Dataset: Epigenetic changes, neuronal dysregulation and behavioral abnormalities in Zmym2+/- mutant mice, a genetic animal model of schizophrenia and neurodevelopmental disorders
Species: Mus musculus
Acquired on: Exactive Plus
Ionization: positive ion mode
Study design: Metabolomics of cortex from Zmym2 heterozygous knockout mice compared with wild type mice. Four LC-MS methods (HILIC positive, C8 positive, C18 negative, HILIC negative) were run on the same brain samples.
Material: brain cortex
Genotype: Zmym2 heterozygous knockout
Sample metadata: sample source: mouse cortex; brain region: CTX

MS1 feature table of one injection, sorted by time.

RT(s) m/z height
743 953.837 7.4e4
744 957.789 8.6e4
744 952.834 1.1e5
748 892.833 4.3e5
748 899.747 3.6e5
750 942.849 7.5e4
751 928.833 2.8e5
751 933.789 2.1e5
751 402.358 1.4e5
751 949.762 9.0e4
753 871.773 1.2e5
753 904.833 4.2e5
753 925.762 1.2e5
753 675.606 9.4e4
753 841.762 7.9e4
754 909.789 3.0e5
754 918.848 1.1e5
754 836.807 7.9e4
764 901.763 2.1e5
764 885.788 5.2e5
764 894.848 2.1e5
770 911.804 1.7e5
770 906.849 2.5e5
771 927.778 8.3e4
772 244.264 3.6e5
772 843.777 7.9e4
773 805.736 7.7e4
780 894.848 1.0e5
781 369.384 1.9e5
786 319.928 8.3e4
787 245.132 2.3e5
787 435.278 7.2e4
788 426.218 7.6e4
789 908.865 1.6e5
790 388.254 8.1e4
790 337.272 7.2e4
790 230.248 1.1e5
790 913.820 1.2e5
793 434.170 1.3e5
794 425.215 3.1e5
